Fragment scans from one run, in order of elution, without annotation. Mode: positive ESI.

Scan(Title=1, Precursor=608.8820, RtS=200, peaks=[
    (133.085, 29),
    (217.108, 10),
    (261.132, 9),
    (267.113, 9),
    (267.160, 14),
    (295.190, 10),
    (305.156, 19),
    (331.179, 9),
    (349.185, 18),
    (365.141, 9),
    (393.208, 14),
    (437.237, 21),
    (448.258, 10),
    (470.776, 10),
    (505.264, 10),
    (590.353, 13),
    (590.841, 12),
    (597.857, 41),
    (598.355, 48),
    (598.863, 35),
    (599.366, 13),
    (600.333, 100),
    (600.837, 51),
    (601.334, 37),
    (601.844, 24),
    (606.369, 69),
    (606.873, 87),
    (607.373, 43)
])

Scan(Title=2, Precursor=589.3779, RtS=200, peaks=[
    (113.062, 17),
    (133.085, 100),
    (155.070, 18),
    (177.114, 19),
    (201.165, 15),
    (239.156, 19),
    (283.173, 19),
    (287.140, 19),
    (306.671, 14),
    (307.343, 14),
    (351.180, 16),
    (369.185, 15),
    (376.203, 19),
    (403.207, 16),
    (426.739, 15),
    (438.249, 14),
    (448.262, 20),
    (471.264, 15),
    (481.256, 17),
    (482.770, 15),
    (525.290, 23),
    (567.341, 21),
    (578.317, 39),
    (579.323, 27),
    (584.801, 18),
    (586.836, 79),
    (587.331, 43),
    (587.824, 16)
])

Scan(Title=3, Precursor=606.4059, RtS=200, peaks=[
    (99.044, 9),
    (133.087, 18),
    (177.106, 9),
    (199.096, 16),
    (217.105, 7),
    (250.128, 6),
    (261.129, 8),
    (266.139, 7),
    (305.154, 13),
    (331.172, 7),
    (349.184, 11),
    (393.210, 19),
    (437.238, 13),
    (479.282, 7),
    (481.264, 13),
    (521.261, 7),
    (547.262, 7),
    (587.896, 7),
    (589.345, 12),
    (589.844, 16),
    (590.347, 7),
    (597.858, 100),
    (598.357, 25),
    (598.856, 27),
    (599.374, 9),
    (600.334, 88),
    (600.834, 34),
    (601.337, 24)
])

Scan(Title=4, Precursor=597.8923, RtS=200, peaks=[
    (133.086, 89),
    (137.064, 31),
    (139.043, 25),
    (151.042, 23),
    (152.047, 22),
    (153.051, 25),
    (157.101, 23),
    (217.108, 30),
    (243.123, 34),
    (265.144, 85),
    (267.149, 26),
    (283.151, 38),
    (305.153, 28),
    (313.092, 69),
    (349.182, 49),
    (481.262, 26),
    (502.258, 27),
    (534.803, 27),
    (555.147, 26),
    (568.511, 25),
    (578.845, 26),
    (582.299, 25),
    (589.340, 88),
    (589.848, 100),
    (590.354, 38),
    (590.845, 41),
    (594.408, 27),
    (595.225, 24)
])

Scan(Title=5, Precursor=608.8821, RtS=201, peaks=[
    (133.087, 16),
    (155.069, 9),
    (177.113, 10),
    (217.104, 13),
    (261.129, 15),
    (267.153, 9),
    (331.172, 13),
    (337.097, 8),
    (349.180, 14),
    (351.181, 8),
    (393.205, 17),
    (437.234, 26),
    (481.260, 18),
    (482.264, 11),
    (525.287, 15),
    (589.342, 16),
    (589.852, 11),
    (597.854, 77),
    (598.358, 39),
    (598.860, 25),
    (600.336, 91),
    (600.837, 57),
    (601.339, 26),
    (602.356, 10),
    (606.302, 10),
    (606.371, 100),
    (606.872, 60),
    (607.369, 48)
])

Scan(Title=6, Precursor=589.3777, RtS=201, peaks=[
    (111.044, 23),
    (133.084, 100),
    (155.068, 54),
    (177.109, 33),
    (239.150, 47),
    (243.131, 43),
    (263.149, 23),
    (283.173, 25),
    (327.200, 22),
    (331.183, 32),
    (335.106, 22),
    (349.185, 22),
    (351.219, 23),
    (382.209, 22),
    (404.234, 22),
    (415.200, 25),
    (427.154, 31),
    (460.294, 23),
    (470.772, 22),
    (474.458, 22),
    (506.030, 29),
    (514.300, 22),
    (538.568, 25),
    (545.313, 22),
    (567.342, 22),
    (579.960, 23),
    (586.847, 34),
    (587.333, 44)
])

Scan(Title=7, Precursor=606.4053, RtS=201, peaks=[
    (111.043, 19),
    (124.084, 15),
    (131.077, 13),
    (133.085, 38),
    (177.111, 19),
    (239.146, 12),
    (258.150, 13),
    (261.136, 15),
    (289.189, 12),
    (305.156, 14),
    (335.182, 14),
    (349.184, 16),
    (421.205, 12),
    (434.077, 13),
    (437.235, 25),
    (481.263, 25),
    (523.832, 13),
    (536.747, 16),
    (548.263, 18),
    (553.219, 18),
    (555.967, 14),
    (597.856, 42),
    (598.358, 46),
    (598.852, 42),
    (600.337, 100),
    (600.740, 14),
    (600.835, 29),
    (601.346, 17)
])

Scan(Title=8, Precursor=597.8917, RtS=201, peaks=[
    (104.059, 20),
    (132.101, 18),
    (133.087, 41),
    (177.108, 18),
    (219.122, 21),
    (251.129, 19),
    (283.154, 24),
    (289.124, 20),
    (312.981, 21),
    (313.096, 30),
    (319.187, 19),
    (324.695, 18),
    (331.176, 18),
    (364.030, 18),
    (393.208, 21),
    (479.286, 22),
    (481.255, 25),
    (521.287, 18),
    (522.804, 20),
    (553.819, 39),
    (566.579, 20),
    (567.370, 18),
    (589.342, 100),
    (589.835, 34),
    (590.348, 23),
    (591.595, 22),
    (594.839, 20),
    (596.330, 28)
])

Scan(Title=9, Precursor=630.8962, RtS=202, peaks=[
    (133.086, 29),
    (137.057, 6),
    (173.079, 7),
    (217.102, 14),
    (261.130, 6),
    (263.146, 7),
    (265.170, 6),
    (305.159, 11),
    (349.185, 7),
    (393.208, 6),
    (437.239, 12),
    (438.240, 8),
    (459.223, 6),
    (505.255, 6),
    (525.280, 7),
    (568.327, 6),
    (591.303, 7),
    (600.823, 6),
    (611.359, 11),
    (619.870, 43),
    (620.376, 42),
    (620.870, 13),
    (622.353, 47),
    (622.851, 42),
    (623.349, 16),
    (628.383, 100),
    (628.884, 56),
    (629.385, 23)
])

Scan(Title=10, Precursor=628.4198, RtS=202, peaks=[
    (111.041, 15),
    (133.086, 29),
    (134.089, 12),
    (135.082, 8),
    (137.059, 8),
    (155.069, 8),
    (181.091, 9),
    (199.095, 11),
    (217.109, 10),
    (239.150, 10),
    (243.122, 9),
    (331.171, 8),
    (349.181, 17),
    (375.196, 10),
    (387.189, 11),
    (393.208, 18),
    (437.236, 17),
    (481.253, 9),
    (503.242, 11),
    (611.855, 17),
    (619.873, 65),
    (620.371, 34),
    (620.876, 25),
    (621.366, 8),
    (622.348, 100),
    (622.851, 37),
    (623.354, 8),
    (623.850, 9)
])

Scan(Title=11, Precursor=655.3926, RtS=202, peaks=[
    (109.068, 11),
    (133.084, 23),
    (146.119, 10),
    (182.117, 11),
    (185.168, 17),
    (211.029, 10),
    (213.158, 21),
    (257.145, 11),
    (277.096, 10),
    (277.152, 14),
    (338.119, 11),
    (349.185, 14),
    (393.208, 18),
    (500.237, 11),
    (525.286, 11),
    (537.738, 12),
    (547.270, 12),
    (569.326, 11),
    (630.863, 11),
    (631.867, 13),
    (644.365, 24),
    (644.701, 10),
    (644.861, 33),
    (651.901, 10),
    (652.353, 32),
    (652.872, 100),
    (653.379, 81),
    (653.875, 32)
])

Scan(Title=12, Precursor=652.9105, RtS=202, peaks=[
    (131.069, 12),
    (133.085, 42),
    (205.047, 15),
    (213.159, 17),
    (217.104, 19),
    (225.069, 14),
    (243.123, 17),
    (261.129, 17),
    (331.172, 14),
    (335.181, 13),
    (337.101, 29),
    (338.112, 15),
    (344.196, 12),
    (419.221, 13),
    (437.237, 21),
    (456.840, 12),
    (481.270, 21),
    (596.309, 14),
    (603.521, 12),
    (627.293, 13),
    (641.883, 36),
    (642.382, 22),
    (644.364, 28),
    (644.862, 23),
    (646.529, 12),
    (650.399, 100),
    (650.900, 43),
    (651.401, 30)
])

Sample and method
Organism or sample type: Homo sapiens
MS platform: maXis
Preparation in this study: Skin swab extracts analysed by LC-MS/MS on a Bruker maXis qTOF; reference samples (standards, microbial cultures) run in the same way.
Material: skin swab
Dataset: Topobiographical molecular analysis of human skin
